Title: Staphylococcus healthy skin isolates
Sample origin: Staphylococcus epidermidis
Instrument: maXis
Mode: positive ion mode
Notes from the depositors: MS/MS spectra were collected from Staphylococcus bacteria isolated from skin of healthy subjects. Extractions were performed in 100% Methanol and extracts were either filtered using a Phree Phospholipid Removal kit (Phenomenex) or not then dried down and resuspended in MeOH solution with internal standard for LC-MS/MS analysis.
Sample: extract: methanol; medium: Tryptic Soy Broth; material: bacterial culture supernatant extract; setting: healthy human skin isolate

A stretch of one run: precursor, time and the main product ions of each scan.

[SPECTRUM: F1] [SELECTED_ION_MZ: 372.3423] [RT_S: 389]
m/z	Relative intensity
283.265	1.00
157.081	0.30
134.045	0.17
302.985	0.17
185.094	0.16
355.332	0.16
321.287	0.15
262.894	0.11
241.146	0.11
310.828	0.08

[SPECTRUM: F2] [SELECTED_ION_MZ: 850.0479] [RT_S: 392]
m/z	Relative intensity
807.995	1.00
675.980	0.15
850.048	0.14
810.002	0.12
563.987	0.09
807.902	0.08
351.224	0.07
230.002	0.07
450.854	0.06
272.197	0.06

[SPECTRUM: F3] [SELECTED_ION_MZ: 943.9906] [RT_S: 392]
m/z	Relative intensity
505.684	1.00
729.724	0.95
552.835	0.89
455.141	0.68
454.774	0.65
413.134	0.61
362.316	0.59
384.936	0.57
169.145	0.56
701.075	0.56

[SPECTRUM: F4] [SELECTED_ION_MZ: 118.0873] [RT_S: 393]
m/z	Relative intensity
118.088	1.00

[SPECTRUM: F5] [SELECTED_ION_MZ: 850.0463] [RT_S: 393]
m/z	Relative intensity
808.002	1.00
765.974	0.23
809.046	0.22
431.953	0.12
236.940	0.11
580.103	0.11
583.983	0.10
563.971	0.10
809.008	0.10
227.945	0.09

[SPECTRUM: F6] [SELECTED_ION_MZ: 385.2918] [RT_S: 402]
m/z	Relative intensity
385.291	1.00
332.306	0.15
107.068	0.15
383.125	0.15
166.046	0.12
320.948	0.12
302.902	0.11
322.938	0.11
298.174	0.11
319.297	0.11

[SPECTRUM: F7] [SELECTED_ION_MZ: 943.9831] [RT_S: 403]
m/z	Relative intensity
943.997	1.00
231.123	0.14
721.878	0.14
328.864	0.13
929.577	0.12
554.153	0.11
678.717	0.11
865.029	0.11
769.072	0.10
643.057	0.10

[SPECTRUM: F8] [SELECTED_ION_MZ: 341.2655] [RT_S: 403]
m/z	Relative intensity
341.265	1.00
253.025	0.14
272.096	0.14
142.951	0.13
138.904	0.13
116.073	0.13
279.193	0.12
300.060	0.11
310.319	0.06
337.386	0.06

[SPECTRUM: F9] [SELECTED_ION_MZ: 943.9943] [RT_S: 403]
m/z	Relative intensity
943.995	1.00
140.073	0.33
531.250	0.29
514.602	0.28
428.725	0.26
369.898	0.20
537.681	0.19
284.147	0.18
321.247	0.16
186.909	0.15

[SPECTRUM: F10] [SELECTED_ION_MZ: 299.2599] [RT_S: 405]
m/z	Relative intensity
299.264	1.00
95.089	0.33
175.144	0.33
97.104	0.29
257.155	0.27
213.178	0.25
151.100	0.24
257.241	0.22
155.143	0.22
169.126	0.21

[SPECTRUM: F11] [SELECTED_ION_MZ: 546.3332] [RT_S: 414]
m/z	Relative intensity
487.303	1.00
375.168	0.61
263.052	0.41
319.116	0.33
376.173	0.27
431.253	0.23
487.232	0.21
375.135	0.20
488.288	0.17
270.815	0.14

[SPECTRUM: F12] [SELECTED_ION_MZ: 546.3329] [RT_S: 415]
m/z	Relative intensity
487.300	1.00
375.174	0.87
263.044	0.38
431.220	0.32
431.249	0.25
320.107	0.23
319.082	0.16
488.318	0.13
439.802	0.13
376.191	0.13

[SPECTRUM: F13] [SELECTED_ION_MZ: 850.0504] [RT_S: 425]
m/z	Relative intensity
808.001	1.00
850.045	0.30
675.978	0.19
701.432	0.18
809.005	0.18
693.981	0.15
344.937	0.15
447.917	0.14
555.258	0.14
591.770	0.14

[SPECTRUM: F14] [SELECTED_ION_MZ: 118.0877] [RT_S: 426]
m/z	Relative intensity
118.087	1.00

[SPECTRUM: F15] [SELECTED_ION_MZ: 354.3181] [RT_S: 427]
m/z	Relative intensity
331.307	1.00
354.320	0.74
295.280	0.29
349.305	0.29
313.275	0.28
332.287	0.26
352.234	0.24
77.002	0.10

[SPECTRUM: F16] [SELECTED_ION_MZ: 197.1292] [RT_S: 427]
m/z	Relative intensity
197.132	1.00
80.947	0.08
172.970	0.06

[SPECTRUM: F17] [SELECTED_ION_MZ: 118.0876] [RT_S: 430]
m/z	Relative intensity
118.090	1.00
117.962	0.20
118.065	0.14

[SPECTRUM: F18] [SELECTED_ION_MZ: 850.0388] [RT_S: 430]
m/z	Relative intensity
808.011	1.00
675.992	0.23
807.931	0.21
320.924	0.16
310.664	0.16
317.948	0.14
339.935	0.13
525.301	0.13
808.980	0.13
280.990	0.12

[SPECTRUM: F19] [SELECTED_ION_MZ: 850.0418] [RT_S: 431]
m/z	Relative intensity
808.016	1.00
655.981	0.40
808.992	0.31
544.985	0.29
299.938	0.29
676.004	0.24
451.955	0.23
749.197	0.23
608.963	0.23
300.018	0.21

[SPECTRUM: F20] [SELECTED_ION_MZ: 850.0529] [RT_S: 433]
m/z	Relative intensity
807.982	1.00
808.996	0.72
850.062	0.58
675.988	0.47
522.029	0.30
246.916	0.23
356.189	0.21
401.133	0.20
568.062	0.20
807.927	0.19

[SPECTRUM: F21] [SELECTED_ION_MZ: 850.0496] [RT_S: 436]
m/z	Relative intensity
808.001	1.00
850.048	0.40
248.918	0.23
485.337	0.21
423.899	0.16
628.764	0.15
496.260	0.15
472.966	0.15
353.282	0.13
563.937	0.13

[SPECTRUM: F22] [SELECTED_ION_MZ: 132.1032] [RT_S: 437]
m/z	Relative intensity
132.104	1.00
121.967	0.20
86.100	0.16
87.088	0.13

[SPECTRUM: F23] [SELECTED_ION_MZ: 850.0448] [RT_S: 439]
m/z	Relative intensity
808.000	1.00
850.042	0.43
245.941	0.31
244.912	0.20
808.991	0.19
281.050	0.16
807.892	0.16
810.021	0.16
330.997	0.15
765.949	0.14

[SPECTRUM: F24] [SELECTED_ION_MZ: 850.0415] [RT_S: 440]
m/z	Relative intensity
808.002	1.00
850.038	0.38
675.986	0.26
254.974	0.15
483.977	0.14
451.951	0.14
677.011	0.13
563.984	0.11
808.996	0.11
604.684	0.11

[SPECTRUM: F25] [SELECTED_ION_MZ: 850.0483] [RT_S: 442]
m/z	Relative intensity
808.003	1.00
808.987	0.26
807.937	0.24
850.061	0.24
465.302	0.21
297.922	0.21
292.908	0.18
675.966	0.18
236.952	0.16
191.968	0.16

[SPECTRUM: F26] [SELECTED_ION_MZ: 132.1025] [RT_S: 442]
m/z	Relative intensity
132.104	1.00
86.096	0.16
121.964	0.12

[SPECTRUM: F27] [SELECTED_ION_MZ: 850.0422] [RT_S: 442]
m/z	Relative intensity
807.987	1.00
676.003	0.29
809.005	0.26
563.962	0.23
299.946	0.22
290.186	0.22
564.940	0.21
225.151	0.20
195.105	0.18
314.894	0.17

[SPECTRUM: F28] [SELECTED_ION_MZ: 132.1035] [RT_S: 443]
m/z	Relative intensity
132.101	1.00
86.096	0.22
90.907	0.09
86.153	0.05
86.639	0.02

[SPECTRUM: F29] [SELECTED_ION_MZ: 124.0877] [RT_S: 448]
m/z	Relative intensity
124.088	1.00
116.969	0.11

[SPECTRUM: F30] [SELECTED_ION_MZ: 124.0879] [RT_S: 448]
m/z	Relative intensity
124.088	1.00
124.042	0.20
124.017	0.07
123.091	0.07

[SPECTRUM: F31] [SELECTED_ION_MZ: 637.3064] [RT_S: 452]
m/z	Relative intensity
637.308	1.00
581.246	0.79
337.025	0.25
582.257	0.25
582.229	0.22
351.182	0.21
239.050	0.15
469.116	0.14
581.193	0.10
163.015	0.10

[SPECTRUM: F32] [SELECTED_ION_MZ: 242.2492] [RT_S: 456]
m/z	Relative intensity
242.246	1.00
197.128	0.16

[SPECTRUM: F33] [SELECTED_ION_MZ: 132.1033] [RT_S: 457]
m/z	Relative intensity
132.103	1.00
86.096	0.55
86.032	0.16
121.972	0.11

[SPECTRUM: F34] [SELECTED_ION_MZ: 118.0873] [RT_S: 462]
m/z	Relative intensity
118.087	1.00
97.515	0.09

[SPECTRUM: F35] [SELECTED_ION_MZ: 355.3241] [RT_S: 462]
m/z	Relative intensity
331.305	1.00
109.104	0.34
96.921	0.33
83.076	0.31
337.298	0.29
353.298	0.27
319.272	0.26
313.287	0.25
95.003	0.25
310.316	0.22

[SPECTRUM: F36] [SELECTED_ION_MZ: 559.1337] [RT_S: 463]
m/z	Relative intensity
559.141	1.00
373.094	0.18
249.201	0.17
369.057	0.17
292.263	0.13
223.075	0.12
299.060	0.12
312.767	0.11
224.065	0.11
358.060	0.11

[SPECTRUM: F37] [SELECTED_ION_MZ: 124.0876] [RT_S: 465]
m/z	Relative intensity
124.089	1.00
108.195	0.13
91.822	0.08

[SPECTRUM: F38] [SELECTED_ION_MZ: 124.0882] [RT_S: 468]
m/z	Relative intensity
124.090	1.00
124.068	0.15
123.102	0.11
124.043	0.09
123.965	0.08
123.088	0.06

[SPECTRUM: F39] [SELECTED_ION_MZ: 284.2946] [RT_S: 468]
m/z	Relative intensity
284.299	1.00
240.263	0.08
199.173	0.08
99.069	0.08
107.086	0.08
245.051	0.08
103.071	0.07
102.072	0.07
113.130	0.05
185.110	0.04

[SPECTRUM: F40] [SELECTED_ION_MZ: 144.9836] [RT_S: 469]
m/z	Relative intensity
144.981	1.00
121.967	0.44
131.951	0.13
114.955	0.10
103.958	0.08

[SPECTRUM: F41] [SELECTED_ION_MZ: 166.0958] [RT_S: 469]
m/z	Relative intensity
107.051	1.00

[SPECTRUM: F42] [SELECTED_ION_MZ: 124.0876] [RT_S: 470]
m/z	Relative intensity
124.087	1.00
115.960	0.10

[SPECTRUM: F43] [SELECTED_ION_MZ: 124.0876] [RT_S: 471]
m/z	Relative intensity
124.089	1.00
123.070	0.16
123.092	0.10
124.040	0.09

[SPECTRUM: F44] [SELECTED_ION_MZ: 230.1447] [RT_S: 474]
m/z	Relative intensity
181.096	1.00
158.055	0.98
211.101	0.62

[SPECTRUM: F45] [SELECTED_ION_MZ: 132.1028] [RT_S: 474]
m/z	Relative intensity
132.104	1.00
121.970	0.39
86.094	0.17

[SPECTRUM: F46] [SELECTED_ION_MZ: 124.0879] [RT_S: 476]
m/z	Relative intensity
124.088	1.00
123.966	0.12
123.093	0.07
124.038	0.04
123.926	0.04

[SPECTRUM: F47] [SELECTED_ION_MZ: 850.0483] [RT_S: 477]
m/z	Relative intensity
808.008	1.00
195.078	0.20
307.954	0.17
471.947	0.16
808.781	0.15
247.933	0.14
523.927	0.14
807.892	0.14
451.971	0.14
115.076	0.13

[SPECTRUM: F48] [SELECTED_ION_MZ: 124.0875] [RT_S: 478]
m/z	Relative intensity
124.088	1.00
123.970	0.14

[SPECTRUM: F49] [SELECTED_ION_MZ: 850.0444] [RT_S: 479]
m/z	Relative intensity
808.008	1.00
850.057	0.67
246.922	0.37
809.017	0.33
236.963	0.30
283.889	0.29
300.276	0.26
319.930	0.25
235.112	0.24
247.937	0.19

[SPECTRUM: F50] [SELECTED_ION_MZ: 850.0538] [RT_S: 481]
m/z	Relative intensity
808.006	1.00
850.043	0.36
807.164	0.19
350.073	0.19
765.992	0.19
584.100	0.17
675.986	0.17
276.972	0.16
227.929	0.15
564.935	0.15

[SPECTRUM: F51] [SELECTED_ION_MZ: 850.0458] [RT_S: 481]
m/z	Relative intensity
808.009	1.00
808.966	0.25
193.947	0.20
807.914	0.20
451.990	0.16
808.718	0.16
611.409	0.16
225.042	0.16
242.851	0.16
308.126	0.14

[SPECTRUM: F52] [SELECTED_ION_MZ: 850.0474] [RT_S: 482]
m/z	Relative intensity
808.000	1.00
850.045	0.75
807.929	0.28
832.479	0.14
446.075	0.13
253.097	0.12
341.001	0.12
391.973	0.12
462.013	0.11
675.969	0.11

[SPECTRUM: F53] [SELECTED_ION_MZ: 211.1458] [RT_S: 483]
m/z	Relative intensity
211.149	1.00
210.022	0.11
210.114	0.11
211.060	0.10
211.099	0.10

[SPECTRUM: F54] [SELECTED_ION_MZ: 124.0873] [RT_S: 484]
m/z	Relative intensity
124.089	1.00
83.063	0.04
118.990	0.04

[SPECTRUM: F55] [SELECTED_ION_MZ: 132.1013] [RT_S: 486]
m/z	Relative intensity
132.104	1.00
86.099	0.32
121.951	0.11
122.966	0.04

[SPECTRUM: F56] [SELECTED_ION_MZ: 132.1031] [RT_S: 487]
m/z	Relative intensity
132.104	1.00
86.098	0.17
121.970	0.06
122.108	0.02

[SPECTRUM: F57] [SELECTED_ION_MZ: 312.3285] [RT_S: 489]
m/z	Relative intensity
312.332	1.00
270.282	0.19
310.307	0.13
169.137	0.10
271.284	0.09
239.245	0.07
183.101	0.06
271.246	0.05
294.063	0.03
162.911	0.03

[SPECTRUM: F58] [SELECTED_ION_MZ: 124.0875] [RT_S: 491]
m/z	Relative intensity
124.089	1.00
123.963	0.10
123.090	0.10
123.058	0.07
124.144	0.05
123.932	0.04

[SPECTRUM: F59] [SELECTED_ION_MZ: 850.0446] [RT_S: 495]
m/z	Relative intensity
808.010	1.00
244.923	0.30
451.959	0.26
788.623	0.24
583.960	0.22
807.878	0.22
381.301	0.20
455.315	0.20
563.950	0.20
809.004	0.19

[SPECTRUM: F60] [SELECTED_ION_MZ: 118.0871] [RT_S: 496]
m/z	Relative intensity
118.089	1.00
